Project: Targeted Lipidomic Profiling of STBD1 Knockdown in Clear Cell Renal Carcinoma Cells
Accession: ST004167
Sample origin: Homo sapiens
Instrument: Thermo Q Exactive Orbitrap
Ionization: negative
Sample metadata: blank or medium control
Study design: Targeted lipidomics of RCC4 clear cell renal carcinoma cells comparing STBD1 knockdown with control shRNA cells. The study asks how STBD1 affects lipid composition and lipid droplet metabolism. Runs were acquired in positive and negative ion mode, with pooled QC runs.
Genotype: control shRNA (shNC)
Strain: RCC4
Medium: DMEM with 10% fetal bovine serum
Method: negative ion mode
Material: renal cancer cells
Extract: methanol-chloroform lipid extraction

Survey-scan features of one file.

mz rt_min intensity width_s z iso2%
474.3099 7.48 1.2e4 13 - -
287.2228 7.48 1.2e4 26 - -
1032.5250 7.51 8.4e4 8 1 -
951.5230 7.51 7.1e4 6 1 -
745.5043 7.51 5.7e4 16 1 -
758.4986 7.51 4.3e4 24 - -
1019.5094 7.51 3.7e4 6 - -
954.5070 7.51 3.3e4 6 1 -
789.4907 7.51 2.9e4 6 - -
889.5213 7.51 2.5e4 11 1 -
1026.5051 7.51 2.3e4 6 - -
853.6760 7.51 2.3e4 8 - -
843.5196 7.51 2.2e4 19 - -
900.5771 7.51 2.0e4 15 - -
499.3644 7.51 1.7e4 39 - -
1102.5192 7.51 1.6e4 8 - -
1271.7491 7.51 1.6e4 10 - -
931.4941 7.51 1.4e4 8 - -
323.9094 7.51 1.2e4 55 - -
530.8670 7.51 1.2e4 39 - -
275.1503 7.51 1.2e4 11 - -
718.4824 7.51 1.1e4 11 - -
721.5031 7.54 1.3e5 10 - -
243.9530 7.54 5.9e4 144 - -
1100.5128 7.54 5.0e4 8 - -
1219.5438 7.54 4.2e4 8 - -
886.5196 7.54 3.5e4 6 - -
1022.4953 7.54 3.0e4 6 - -
895.5427 7.54 2.5e4 8 - -
248.9836 7.54 2.3e4 29 - -
267.1968 7.54 2.0e4 98 - -
957.5082 7.54 2.0e4 16 1 -
306.9378 7.54 2.0e4 60 - -
443.3016 7.54 1.5e4 32 - -
863.5066 7.54 1.3e4 10 - -
648.8545 7.54 1.3e4 28 - -
385.9391 7.54 1.2e4 39 - -
860.5383 7.56 1.1e5 10 - -
795.5185 7.56 6.0e4 8 1 -
686.4770 7.56 4.2e4 15 1 -
928.5269 7.56 2.2e4 18 - -
387.2392 7.59 2.0e4 57 - -
227.0923 7.59 1.6e4 18 - -
748.5690 7.59 1.3e4 18 - -
786.5076 7.59 1.3e4 8 - -
434.8624 7.59 1.2e4 58 - -
736.5181 7.62 7.7e4 11 1 -
1189.7550 7.62 2.9e4 10 - -
424.3803 7.62 2.2e4 8 - -
398.8871 7.62 1.4e4 15 - -
317.8305 7.62 1.1e4 29 - -
307.8519 7.62 1.1e4 10 - -
815.5062 7.65 8.2e4 18 1 -
537.4787 7.65 6.9e4 8 - -
547.5077 7.65 6.7e4 8 1 -
883.4942 7.65 5.0e4 15 1 -
960.5198 7.65 4.1e4 11 1 -
1028.5085 7.65 2.6e4 11 - -
295.2281 7.65 2.1e4 26 - -
564.4979 7.65 2.0e4 6 - -
588.4774 7.65 1.7e4 6 - -
229.1807 7.65 1.4e4 110 - -
211.0610 7.65 1.1e4 15 - -
216.7802 7.65 1.1e4 58 - -
847.5350 7.67 1.3e5 13 1 -
871.5345 7.67 1.0e5 7 1 -
892.5329 7.67 9.1e4 11 1 -
953.5376 7.67 7.5e4 8 1 -
1021.5250 7.67 3.1e4 8 - -
951.4814 7.67 3.1e4 15 - -
805.4781 7.67 2.7e4 10 - -
229.1080 7.67 2.0e4 29 - -
1096.4946 7.67 1.8e4 8 - -
213.0149 7.67 1.7e4 41 - -
636.8268 7.67 1.2e4 6 - -
1382.8156 7.70 1.3e5 6 1 -
239.9028 7.70 4.7e4 26 - -
233.1545 7.70 2.3e4 52 - -
255.8221 7.70 1.8e4 27 - -
289.8857 7.70 1.4e4 10 - -
433.8749 7.70 1.3e4 11 - -
718.5477 7.73 1.1e5 8 1 -
897.5503 7.73 1.1e5 8 1 -
808.5130 7.73 8.4e4 8 - -
771.5184 7.73 7.7e4 10 - -
821.5686 7.73 2.4e4 6 - -
718.4819 7.73 2.1e4 6 - -
297.2073 7.73 1.3e4 10 - -
219.8783 7.73 1.1e4 37 - -
708.5189 7.75 8.7e4 10 1 -
1109.6955 7.75 5.2e4 8 - -
776.5301 7.75 3.9e4 8 - -
831.4940 7.75 3.8e4 8 - -
869.5560 7.75 3.6e4 7 - -
919.5520 7.75 2.7e4 8 - -
936.5209 7.75 2.3e4 13 - -
269.1761 7.75 2.0e4 63 - -
203.0598 7.75 1.9e4 15 - -
222.8778 7.75 1.8e4 24 - -
272.2314 7.75 1.4e4 24 - -
909.5090 7.78 8.4e4 10 1 63
1207.7664 7.78 7.1e4 5 1 -
655.4225 7.78 6.6e4 6 - -
977.4958 7.78 4.8e4 8 - -
979.4880 7.78 3.8e4 7 - -
1244.7447 7.78 3.5e4 5 - -
1045.4847 7.78 2.0e4 7 - -
373.2234 7.78 1.7e4 42 - -
283.2281 7.78 1.1e4 41 - -
762.5308 7.81 1.1e5 13 1 -
1179.7370 7.81 1.0e5 6 1 -
211.0973 7.81 1.8e4 31 - -
823.5472 7.84 5.2e4 29 - -
213.1128 7.84 3.6e4 26 - -
870.5041 7.86 1.4e5 10 - -
236.1051 7.86 1.2e5 8 - -
805.5790 7.86 1.1e5 6 - -
907.4512 7.86 9.9e4 8 - -
922.5132 7.86 6.6e4 8 - -
860.5015 7.86 6.3e4 11 - -
838.5208 7.86 4.7e4 11 - -
772.5150 7.86 4.5e4 11 - -
784.5144 7.86 4.4e4 28 - -
299.2593 7.86 3.9e4 16 - -
241.1807 7.86 3.3e4 26 - -
1080.4833 7.89 1.4e5 10 1 -
840.4700 7.89 1.3e5 8 1 -
938.4913 7.89 1.1e5 10 1 -
839.4637 7.89 1.0e5 8 - -
231.9313 7.89 9.3e4 20 - -
1006.4788 7.89 9.2e4 8 - -
934.4796 7.89 8.5e4 11 1 52
975.4381 7.89 7.9e4 8 - -
283.1916 7.89 6.4e4 20 - -
247.1185 7.89 6.1e4 11 - -
798.5367 7.89 5.7e4 10 - -
1148.4709 7.89 5.7e4 13 - -
875.5154 7.89 5.0e4 10 - -
1070.4537 7.89 4.6e4 10 - -
734.5336 7.89 4.6e4 13 - -
255.2328 7.89 4.5e4 36 - -
212.9104 7.89 3.9e4 13 - -
201.1491 7.89 3.1e4 15 - -
225.1130 7.89 2.9e4 15 - -
752.5428 7.92 1.3e5 8 - -
1410.2617 7.92 1.1e5 11 - -
1002.4679 7.92 9.7e4 8 - -
844.5234 7.92 9.6e4 8 - -
789.5474 7.92 5.0e4 13 - -
378.1533 7.92 2.6e4 23 - -
978.5420 7.94 7.7e4 6 - -
311.2231 7.94 3.8e4 24 - -
915.5989 7.97 1.1e5 6 1 -
1227.7480 7.97 9.3e4 6 - -
299.2229 7.97 2.6e4 8 - -
788.5460 8.00 8.9e4 20 - -
898.4831 8.00 6.6e4 7 - -
797.5340 8.00 3.2e4 7 - -
830.4948 8.02 1.2e5 12 - -
238.9315 8.02 3.2e4 8 - -
325.2174 8.05 1.1e5 63 - -
1039.4962 8.05 7.7e4 8 - -
680.4868 8.05 5.9e4 6 - -
873.5119 8.08 1.3e5 7 1 -
971.5081 8.08 1.2e5 8 1 -
1087.5011 8.08 1.1e5 7 - -
918.5478 8.08 1.0e5 8 - -
941.4992 8.08 8.1e4 7 - -
367.2643 8.08 5.0e4 41 - -
1029.4697 8.08 3.5e4 8 - -
764.5558 8.11 1.2e5 6 - -
893.4924 8.11 1.1e5 10 - -
674.5124 8.11 1.1e5 8 - -
937.5811 8.11 9.8e4 6 - -
1451.1372 8.11 8.8e4 6 - -
221.0246 8.11 4.3e4 10 - -
283.1706 8.11 4.1e4 8 - -
362.9410 8.11 3.9e4 7 - -
210.9491 8.11 2.8e4 26 - -
892.4895 8.13 9.5e4 6 - -
873.5507 8.13 9.3e4 8 - -
239.9028 8.13 8.5e4 22 - -
310.9313 8.13 7.0e4 13 - -
229.8739 8.13 6.3e4 36 - -
226.9658 8.13 5.9e4 16 - -
285.2071 8.13 4.5e4 50 - -
514.2759 8.16 1.3e5 7 - -
383.3532 8.16 1.3e5 10 - -
421.2268 8.16 1.3e5 8 - -
547.2332 8.16 9.5e4 7 - -
787.5490 8.16 8.9e4 13 - -
553.3382 8.16 8.1e4 7 - -
519.3477 8.16 7.1e4 7 - -
208.0650 8.16 6.7e4 8 - -
239.9490 8.16 5.2e4 27 - -
271.2279 8.19 9.7e4 98 - -
242.1759 8.19 9.3e4 18 - -
1065.5113 8.19 6.4e4 10 - -
249.9705 8.19 5.6e4 42 - -
700.5295 8.19 5.6e4 10 - -
236.1051 8.21 1.3e5 178 - -
799.6283 8.21 1.0e5 6 - -
997.5236 8.21 1.0e5 13 1 -
1623.1886 8.21 8.8e4 6 - -
313.2386 8.21 7.3e4 79 - -
808.4885 8.21 5.0e4 10 - -
271.1915 8.21 4.4e4 18 - -
621.3054 8.24 1.2e5 8 1 47
631.3348 8.24 1.1e5 6 - -
943.5074 8.24 1.1e5 10 - -
1520.2782 8.24 1.0e5 8 1 -
632.3360 8.24 9.7e4 5 - -
927.5598 8.24 9.0e4 8 - -
1054.5877 8.24 8.8e4 10 - -
887.5114 8.24 8.8e4 13 - -
297.2436 8.24 7.9e4 50 - -
849.6181 8.24 6.8e4 6 - -
341.2334 8.24 6.2e4 19 - -
239.1285 8.24 5.2e4 23 - -
473.3065 8.24 4.5e4 26 - -
339.2330 8.24 4.2e4 37 - -
979.5530 8.27 1.3e5 6 - -
908.5845 8.27 1.2e5 8 - -
730.2513 8.27 9.3e4 8 - -
899.5652 8.27 6.6e4 10 - -
976.5720 8.27 5.2e4 8 - -
734.4987 8.27 4.4e4 10 - -
227.1285 8.27 3.9e4 31 - -
659.5134 8.29 1.4e5 6 - -
261.1343 8.29 5.8e4 28 - -
773.5813 8.32 1.4e5 10 1 -
256.9550 8.32 9.9e4 62 - -
622.4662 8.32 7.9e4 7 - -
974.4897 8.32 4.9e4 8 1 -
201.0763 8.32 3.7e4 22 - -
255.1963 8.32 3.5e4 6 - -
255.1601 8.32 3.2e4 24 - -
716.5227 8.35 1.1e5 16 - -
1048.4944 8.35 1.1e5 10 1 -
902.4910 8.35 9.8e4 11 1 66
850.4841 8.35 7.6e4 10 - -
836.5018 8.35 6.2e4 8 - -
229.8739 8.35 5.3e4 8 - -
219.8451 8.35 3.7e4 8 - -
782.4955 8.38 1.1e5 10 1 -
834.5006 8.38 8.7e4 11 - -
830.4960 8.38 8.4e4 8 - -
783.5882 8.38 7.8e4 6 - -
828.5060 8.38 7.2e4 8 - -
1116.4825 8.38 6.2e4 6 - -
906.5033 8.38 5.3e4 8 - -
918.4744 8.38 4.3e4 7 - -
306.9377 8.38 3.6e4 8 - -
962.5356 8.40 9.0e4 8 - -
836.5815 8.40 8.5e4 13 - -
1323.2200 8.40 7.0e4 10 - -
225.8970 8.40 3.3e4 10 - -
924.4597 8.43 8.5e4 8 - -
211.1335 8.43 4.5e4 24 - -
381.2802 8.43 4.0e4 11 - -
856.5108 8.46 1.2e5 11 1 -
808.5112 8.46 1.0e5 23 - -
883.4938 8.46 8.8e4 11 - -
717.5271 8.46 5.9e4 18 - -
310.9312 8.48 6.6e4 19 - -
243.1599 8.48 6.1e4 52 - -
988.5499 8.48 5.0e4 18 1 -
924.4992 8.48 4.9e4 13 - -
491.3596 8.48 4.6e4 33 - -
362.9407 8.48 3.8e4 21 - -
778.4842 8.51 9.9e4 6 - -
862.6263 8.51 6.7e4 6 - -
844.4902 8.51 6.4e4 11 - -
295.2281 8.51 5.6e4 13 - -
446.9062 8.51 5.2e4 29 - -
299.2592 8.51 3.2e4 32 - -
976.6189 8.54 1.1e5 8 - -
814.4999 8.54 9.1e4 10 - -
378.9185 8.54 8.2e4 19 - -
786.5674 8.54 6.9e4 10 - -
242.9433 8.54 6.5e4 18 - -
743.5421 8.54 5.5e4 16 - -
803.5296 8.54 4.4e4 6 - -
514.8933 8.54 3.5e4 19 - -
953.5429 8.56 1.2e5 6 - -
739.5527 8.56 1.1e5 8 - -
807.5398 8.56 9.3e4 5 - -
213.1128 8.56 5.3e4 32 - -
801.5497 8.56 3.9e4 8 - -
792.5309 8.59 1.4e5 16 1 32
834.5652 8.59 1.2e5 10 1 -
341.2335 8.59 4.6e4 16 - -
854.5213 8.59 3.7e4 13 - -
239.1287 8.59 2.6e4 13 - -
582.8813 8.59 1.9e4 13 - -
1006.5219 8.62 1.3e5 13 1 -
756.4799 8.62 9.2e4 10 1 -
876.4983 8.62 8.5e4 18 - -
860.5186 8.62 8.3e4 11 - -
742.5408 8.62 8.0e4 15 - -
1074.5096 8.62 6.5e4 10 - -
229.8739 8.62 5.5e4 16 - -
243.1963 8.62 3.5e4 13 - -
824.4681 8.62 3.5e4 10 - -
862.5176 8.62 3.3e4 10 - -
202.9392 8.62 1.8e4 8 - -
911.5657 8.64 7.0e4 8 1 -
821.5544 8.64 6.2e4 11 - -
822.5624 8.64 5.8e4 6 - -
696.4977 8.64 5.3e4 8 1 -
928.5072 8.64 5.3e4 11 1 -
809.5134 8.64 4.5e4 10 - -
917.5383 8.64 3.5e4 10 - -
791.5042 8.64 3.5e4 6 - -
858.4883 8.64 3.3e4 8 - -
1000.5058 8.64 2.4e4 8 - -
257.2122 8.64 1.8e4 11 - -
770.5793 8.67 1.3e5 8 1 -
1091.5291 8.67 1.0e5 8 - -
1076.6380 8.67 9.9e4 6 1 -
219.8450 8.67 5.7e4 16 - -
1013.5120 8.67 5.7e4 8 - -
835.5330 8.67 4.2e4 13 - -
753.5426 8.67 3.7e4 11 - -
768.5561 8.67 3.5e4 8 - -
860.5813 8.67 3.1e4 8 - -
770.5355 8.67 3.0e4 10 - -
339.2329 8.67 3.0e4 15 - -
1142.4973 8.67 2.9e4 8 - -
231.9174 8.67 2.8e4 7 - -
227.0922 8.67 2.4e4 13 - -
265.8508 8.67 1.8e4 10 - -
241.9462 8.67 1.7e4 8 - -
257.1759 8.70 6.3e4 6 - -
819.5502 8.70 5.2e4 10 - -
820.5492 8.70 4.4e4 13 - -
1100.5246 8.70 3.8e4 6 - -
381.2800 8.70 3.3e4 11 - -
283.1703 8.70 2.9e4 16 - -
473.3064 8.70 2.6e4 12 - -
421.2269 8.70 2.2e4 10 - -
442.8940 8.70 1.7e4 10 - -
761.5827 8.73 1.3e5 10 1 -
850.4834 8.73 1.1e5 8 1 -
1032.5395 8.73 7.2e4 10 1 -
918.4719 8.73 5.6e4 8 - -
818.5444 8.73 4.9e4 8 - -
843.5374 8.73 4.9e4 10 - -
221.8422 8.73 4.3e4 13 - -
367.2643 8.73 3.5e4 15 - -
943.5550 8.73 3.0e4 6 - -
214.1446 8.73 2.7e4 6 - -
215.8680 8.73 2.5e4 13 - -
877.5021 8.73 2.3e4 10 - -
231.8710 8.73 1.8e4 8 - -
968.4853 8.75 8.9e4 7 - -
954.5211 8.75 4.0e4 6 - -
217.8652 8.75 2.3e4 10 - -
858.5253 8.78 5.5e4 7 - -
239.9491 8.78 5.4e4 15 - -
225.8969 8.78 3.0e4 13 - -
864.5845 8.83 1.4e5 14 - -
849.5721 8.83 1.1e5 13 - -
1179.9947 8.86 1.2e5 9 - -
795.5929 8.86 9.9e4 11 - -
338.1976 8.86 7.0e4 22 - -
1686.1843 8.89 1.4e5 12 - -
434.1208 8.89 1.1e5 6 - -
591.5228 8.91 1.3e5 6 - -
882.4885 8.91 1.0e5 13 - -
911.5819 8.91 7.4e4 14 - -
221.1543 8.94 1.2e5 19 - -
801.5658 8.94 1.0e5 24 - -
840.5162 8.96 1.3e5 8 1 -
760.5497 8.96 1.2e5 19 - -
923.5489 8.96 1.0e5 11 - -
995.5489 8.99 8.1e4 6 - -
1259.8015 9.02 5.8e4 6 - -
249.1490 9.02 4.2e4 8 - -
884.5635 9.04 1.1e5 11 1 -
588.4769 9.04 1.1e5 6 - -
1069.5534 9.04 7.8e4 11 1 -
767.5345 9.04 5.0e4 7 - -
870.5475 9.04 3.8e4 13 - -
225.8969 9.04 3.7e4 23 - -
806.5466 9.04 3.6e4 8 - -
231.8708 9.04 2.5e4 7 - -
968.4849 9.07 7.0e4 8 - -
646.4815 9.07 6.4e4 6 - -
905.5379 9.07 5.9e4 6 - -
922.5793 9.07 5.7e4 24 - -
707.5229 9.07 5.3e4 7 - -
991.5373 9.07 4.6e4 8 - -
306.9378 9.07 3.4e4 19 - -
882.5768 9.07 3.2e4 11 - -
583.5138 9.07 3.1e4 7 - -
1265.9819 9.07 2.2e4 8 - -
875.5664 9.10 1.4e5 8 1 -
229.8739 9.10 5.6e4 26 - -
285.2072 9.10 4.4e4 26 - -
